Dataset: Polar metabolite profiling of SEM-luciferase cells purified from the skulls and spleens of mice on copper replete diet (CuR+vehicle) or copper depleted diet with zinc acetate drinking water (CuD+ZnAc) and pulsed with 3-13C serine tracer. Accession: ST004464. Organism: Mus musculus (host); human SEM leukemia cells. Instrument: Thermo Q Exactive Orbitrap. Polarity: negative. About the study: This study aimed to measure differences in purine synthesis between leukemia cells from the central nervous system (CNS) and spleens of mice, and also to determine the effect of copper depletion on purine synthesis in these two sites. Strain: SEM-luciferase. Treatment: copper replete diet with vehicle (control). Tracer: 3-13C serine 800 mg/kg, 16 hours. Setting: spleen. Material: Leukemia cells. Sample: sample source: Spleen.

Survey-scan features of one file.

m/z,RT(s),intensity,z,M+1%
804.581,104,3.3e5,-,-
714.513,104,3.2e5,-,-
318.981,104,3.1e5,-,-
868.577,105,2.1e6,-,-
303.234,105,1.0e6,-,-
284.260,105,9.1e5,-,-
253.218,105,7.8e5,-,-
828.580,105,6.5e5,-,-
282.281,105,6.0e5,-,-
426.988,105,5.0e5,-,-
248.582,105,4.6e5,-,-
329.249,105,4.2e5,-,-
143.072,105,3.1e5,-,-
281.249,107,3.5e6,1,20
351.980,107,2.7e6,-,-
821.579,107,1.8e6,1,37
279.234,107,1.7e6,1,24
845.581,107,1.7e6,-,-
866.562,107,1.5e6,1,59
447.135,107,1.1e6,-,-
241.218,107,9.1e5,-,-
327.234,107,8.3e5,-,-
456.941,107,8.0e5,-,-
850.007,107,7.9e5,-,-
369.981,107,7.2e5,-,-
331.265,107,6.4e5,-,-
894.590,107,5.3e5,-,-
474.287,107,4.1e5,-,-
456.965,107,3.9e5,-,-
305.249,107,3.8e5,-,-
309.281,107,3.7e5,-,-
91.717,107,3.2e5,-,-
840.544,107,3.0e5,-,-
308.991,107,3.0e5,-,-
341.207,107,2.7e5,-,-
699.500,107,2.4e5,-,-
251.096,108,2.5e6,-,-
243.017,108,2.1e6,-,-
423.027,108,2.1e6,-,-
847.597,108,1.5e6,1,61
271.228,108,9.8e5,-,-
422.959,108,8.3e5,-,-
297.244,108,8.1e5,-,-
299.260,108,5.7e5,-,-
193.160,108,4.8e5,-,-
368.573,108,4.7e5,-,-
266.033,108,4.7e5,-,-
214.001,108,4.5e5,-,-
481.248,108,3.5e5,-,-
352.323,108,3.5e5,-,-
329.290,108,2.8e5,-,-
299.150,108,2.6e5,-,-
294.983,108,2.6e5,-,-
826.565,108,2.5e5,-,-
132.930,108,2.4e5,-,-
818.561,109,3.7e6,1,54
391.025,109,1.8e6,-,-
422.974,109,1.7e6,-,-
352.972,109,1.6e6,-,-
269.213,109,1.0e6,-,-
279.161,109,8.5e5,-,-
416.948,109,8.5e5,-,-
236.106,109,7.2e5,-,-
816.544,109,6.6e5,-,-
388.062,109,6.5e5,-,-
794.559,109,6.5e5,-,-
393.770,109,5.8e5,-,-
382.999,109,5.3e5,-,-
723.522,109,5.1e5,-,-
363.979,109,5.0e5,-,-
277.145,109,5.0e5,-,-
325.167,109,4.8e5,-,-
351.005,109,4.1e5,-,-
421.228,109,4.0e5,-,-
854.598,109,3.7e5,-,-
410.002,109,3.5e5,-,-
536.506,109,2.9e5,-,-
829.584,109,2.9e5,-,-
482.256,110,1.6e6,2,85
239.129,110,1.3e6,-,-
213.187,110,7.5e5,-,-
305.019,110,4.6e5,-,-
164.989,110,4.2e5,-,-
367.266,110,3.9e5,-,-
891.564,110,3.5e5,-,-
815.032,110,3.1e5,-,-
896.606,110,3.0e5,-,-
597.014,110,3.0e5,-,-
299.187,110,2.9e5,-,-
328.237,110,2.7e5,-,-
844.577,111,3.5e6,-,-
155.993,111,3.1e6,-,-
846.593,111,2.9e6,-,-
843.566,111,2.4e6,-,-
763.567,111,1.6e6,1,56
742.543,111,1.1e6,-,-
269.249,111,1.0e6,-,-
348.039,111,9.5e5,-,-
869.581,111,8.6e5,-,-
792.545,111,7.7e5,-,-
312.292,111,7.0e5,-,-
226.009,111,6.4e5,-,-
229.017,111,6.3e5,-,-
227.166,111,6.1e5,-,-
671.389,111,5.8e5,-,-
179.018,111,5.1e5,-,-
239.060,111,4.7e5,-,-
423.230,111,3.9e5,-,-
295.156,111,3.9e5,-,-
314.951,111,3.8e5,-,-
341.061,111,3.8e5,-,-
759.444,111,3.3e5,-,-
830.594,111,3.0e5,-,-
379.208,111,2.9e5,-,-
94.113,111,2.8e5,-,-
599.322,111,2.5e5,-,-
310.175,112,2.0e6,-,-
485.993,112,1.6e6,-,-
798.254,112,1.3e6,1,63
185.969,112,9.8e5,-,-
185.155,112,8.2e5,-,-
368.071,112,7.9e5,-,-
627.363,112,7.3e5,-,-
539.308,112,6.7e5,-,-
213.150,112,6.0e5,-,-
583.336,112,5.8e5,-,-
495.282,112,5.7e5,-,-
311.224,112,4.5e5,-,-
154.996,112,4.2e5,-,-
337.312,112,3.8e5,-,-
483.259,112,3.6e5,-,-
252.100,112,2.8e5,-,-
167.018,112,2.8e5,-,-
220.147,112,2.1e5,-,-
275.980,113,1.8e6,-,-
199.171,113,1.6e6,-,-
224.003,113,1.0e6,-,-
248.080,113,1.0e6,-,-
892.574,113,5.1e5,1,40
890.561,113,5.0e5,-,-
570.128,113,4.1e5,-,-
421.038,113,3.7e5,-,-
318.999,113,3.6e5,-,-
554.133,113,3.3e5,-,-
327.219,113,3.0e5,-,-
522.954,113,2.8e5,-,-
307.156,113,2.7e5,-,-
408.982,115,2.5e6,1,18
276.988,115,1.8e6,-,-
584.359,115,1.7e6,-,-
335.010,115,1.6e6,1,17
180.013,115,1.5e6,-,-
259.985,115,1.2e6,-,-
350.017,115,1.0e6,-,-
244.009,115,9.5e5,-,-
277.181,115,9.1e5,-,-
123.015,115,7.8e5,-,-
168.966,115,7.1e5,-,-
105.751,115,5.8e5,-,-
383.009,115,5.8e5,-,-
132.057,115,5.6e5,-,-
241.181,115,5.3e5,-,-
94.753,115,5.1e5,-,-
293.140,115,4.5e5,-,-
480.311,115,4.5e5,-,-
283.192,115,4.5e5,-,-
241.073,115,4.1e5,-,-
715.417,115,3.9e5,-,-
470.256,115,3.6e5,-,-
213.982,115,3.6e5,-,-
556.167,115,3.6e5,-,-
378.811,115,3.5e5,-,-
96.009,115,3.1e5,-,-
287.224,115,3.0e5,-,-
152.985,115,2.5e5,-,-
281.176,115,2.5e5,-,-
425.376,115,2.3e5,-,-
378.982,116,2.0e6,-,-
260.993,116,1.1e6,-,-
750.551,116,1.1e6,-,-
349.978,116,9.0e5,-,-
394.008,116,7.7e5,-,-
209.155,116,5.9e5,-,-
154.996,116,5.7e5,-,-
334.002,116,5.5e5,-,-
793.548,116,5.0e5,-,-
243.197,116,4.9e5,-,-
223.134,116,4.9e5,-,-
273.478,116,4.7e5,-,-
505.971,116,4.4e5,-,-
639.902,116,4.3e5,-,-
353.975,116,3.2e5,-,-
156.996,116,2.2e5,-,-
265.029,117,3.1e6,-,-
307.990,117,2.7e6,-,-
308.982,117,1.9e6,-,-
506.980,117,1.8e6,1,24
420.034,117,1.4e6,-,-
379.028,117,9.3e5,-,-
352.982,117,7.4e5,-,-
503.974,117,6.4e5,-,-
498.290,117,5.2e5,-,-
290.991,117,5.1e5,-,-
255.197,117,4.1e5,-,-
257.176,117,4.1e5,-,-
251.483,117,4.0e5,-,-
229.145,117,4.0e5,-,-
354.103,117,3.7e5,-,-
191.020,117,3.6e5,-,-
851.005,117,3.2e5,-,-
673.370,117,2.8e5,-,-
270.135,117,2.8e5,-,-
257.213,117,2.4e5,-,-
423.021,118,1.6e6,-,-
393.023,118,1.5e6,-,-
379.040,118,7.2e5,-,-
240.034,118,7.1e5,-,-
253.145,118,6.7e5,-,-
257.990,118,5.1e5,-,-
226.030,118,4.6e5,-,-
215.166,118,4.4e5,-,-
338.108,118,4.0e5,-,-
329.235,118,3.5e5,-,-
229.181,118,2.9e5,-,-
551.957,118,2.7e5,-,-
714.512,118,2.2e5,-,-
223.029,118,2.2e5,-,-
289.981,119,1.1e6,-,-
423.036,119,7.6e5,-,-
410.979,119,5.9e5,-,-
458.971,119,5.4e5,-,-
332.985,119,5.1e5,-,-
437.268,119,5.0e5,-,-
227.017,119,4.9e5,-,-
392.029,119,4.2e5,-,-
274.003,120,1.4e6,-,-
212.003,120,1.1e6,-,-
249.150,120,7.3e5,-,-
585.362,120,6.7e5,-,-
366.982,120,5.3e5,-,-
183.139,120,3.2e5,-,-
333.208,120,2.9e5,-,-
514.674,120,2.8e5,-,-
291.161,120,2.7e5,-,-
171.139,121,2.9e6,1,14
233.155,121,6.6e5,-,-
269.140,121,6.3e5,-,-
221.155,121,5.6e5,-,-
354.963,121,5.1e5,-,-
389.129,121,4.3e5,-,-
409.237,121,3.7e5,-,-
591.945,121,3.2e5,-,-
376.974,121,3.1e5,-,-
207.140,121,2.8e5,-,-
457.055,123,2.6e6,1,22
556.328,123,1.5e6,1,34
211.134,123,5.7e5,-,-
177.092,123,5.5e5,-,-
270.208,123,5.0e5,-,-
235.122,123,4.7e5,-,-
227.129,123,4.4e5,-,-
323.170,123,3.6e5,-,-
225.150,123,3.6e5,-,-
448.308,123,3.4e5,-,-
321.208,123,3.3e5,-,-
264.159,123,2.8e5,-,-
247.171,123,2.5e5,-,-
795.564,123,2.4e5,-,-
258.008,124,3.2e6,-,-
212.012,124,1.5e6,-,-
327.181,124,9.4e5,-,-
219.176,124,9.0e5,-,-
214.010,124,6.2e5,-,-
366.064,124,5.8e5,-,-
243.034,124,5.5e5,-,-
285.208,124,5.3e5,-,-
413.065,124,4.8e5,-,-
582.343,124,4.1e5,-,-
262.065,124,3.7e5,-,-
410.998,124,2.7e5,-,-
181.054,124,2.3e5,-,-
254.698,125,2.3e6,-,-
210.041,125,1.2e6,-,-
201.114,125,5.3e5,-,-
226.009,125,4.5e5,-,-
283.135,125,4.2e5,-,-
267.161,125,3.7e5,-,-
299.150,125,3.2e5,-,-
497.261,125,3.1e5,-,-
351.219,125,2.6e5,-,-
311.151,125,2.6e5,-,-
269.132,126,1.2e6,-,-
199.134,126,6.9e5,-,-
237.125,126,6.9e5,-,-
487.650,126,4.7e5,-,-
589.346,126,4.3e5,-,-
322.074,126,3.8e5,-,-
629.342,126,3.6e5,-,-
155.108,126,3.5e5,-,-
153.991,126,3.3e5,-,-
201.150,126,3.3e5,-,-
388.189,126,3.0e5,-,-
153.092,126,2.8e5,-,-
139.938,126,2.6e5,-,-
829.584,126,2.3e5,-,-
646.248,127,3.0e6,1,40
228.161,127,2.8e6,1,14
322.619,127,1.5e6,2,41
221.082,127,1.5e6,-,-
393.982,127,1.0e6,-,-
438.993,127,1.0e6,-,-
185.119,127,9.6e5,-,-
313.165,127,9.0e5,-,-
545.319,127,6.3e5,-,-
501.293,127,5.5e5,-,-
237.077,127,5.3e5,-,-
457.267,127,5.3e5,-,-
211.098,127,4.9e5,-,-
541.287,127,4.9e5,-,-
167.038,127,4.5e5,-,-
585.315,127,4.1e5,-,-
257.140,127,3.9e5,-,-
114.936,127,3.7e5,-,-
215.129,127,3.7e5,-,-
229.959,127,3.5e5,-,-
633.373,127,3.5e5,-,-
297.171,127,3.4e5,-,-
255.161,127,3.3e5,-,-
359.172,127,3.2e5,-,-
354.204,127,3.0e5,-,-
173.009,127,3.0e5,-,-
197.119,127,3.0e5,-,-
243.124,127,2.9e5,-,-
213.114,127,2.9e5,-,-
289.933,127,2.5e5,-,-
150.020,127,2.4e5,-,-
114.056,127,2.3e5,-,-
295.899,128,1.3e6,-,-
170.986,128,8.1e5,-,-
255.033,128,8.1e5,3,40
187.134,128,5.8e5,-,-
341.197,128,5.0e5,-,-
443.039,128,5.0e5,-,-
201.023,128,3.4e5,-,-
346.051,128,3.0e5,-,-
245.140,128,2.8e5,-,-
135.971,128,2.4e5,-,-
137.941,130,1.6e6,-,-
165.041,130,1.5e6,-,-
197.997,130,1.4e6,-,-
163.077,130,8.9e5,-,-
241.145,130,7.2e5,-,-
344.036,130,6.1e5,-,-
413.241,130,5.2e5,-,-
297.896,130,4.7e5,-,-
199.994,130,4.3e5,-,-
256.156,130,4.0e5,-,-
438.102,130,3.5e5,-,-
231.124,130,3.1e5,-,-
209.010,130,3.1e5,-,-
112.988,130,3.0e5,-,-
171.103,131,2.3e6,1,15
214.145,131,1.2e6,-,-
375.183,131,6.0e5,-,-
145.087,131,5.7e5,-,-
369.214,131,5.0e5,-,-
325.167,131,4.5e5,-,-
258.172,131,3.9e5,-,-
340.189,131,3.9e5,-,-
335.224,131,3.7e5,-,-
301.145,131,2.9e5,-,-
217.043,131,2.9e5,-,-
173.119,132,1.2e6,-,-
85.004,132,9.6e5,-,-
183.103,132,9.5e5,-,-
169.087,132,5.3e5,-,-
199.098,132,5.1e5,-,-
141.092,132,3.6e5,-,-
167.108,132,2.4e5,-,-
400.122,133,1.6e6,2,35
157.087,133,9.9e5,-,-
243.161,133,7.8e5,-,-
515.982,133,7.2e5,-,-
187.098,133,6.8e5,-,-
662.224,133,5.1e5,-,-
348.002,133,3.8e5,-,-
167.018,133,3.3e5,-,-
236.093,133,3.1e5,-,-
123.902,133,3.1e5,-,-
227.093,133,2.7e5,-,-
182.038,134,3.5e5,-,-
135.045,134,3.3e5,-,-
149.992,134,3.3e5,-,-
95.986,134,2.8e5,-,-
71.889,134,2.7e5,-,-
135.057,135,2.5e6,-,-
153.023,135,1.1e6,-,-
664.258,135,4.3e5,-,-
492.878,135,3.4e5,-,-
202.109,135,3.2e5,-,-
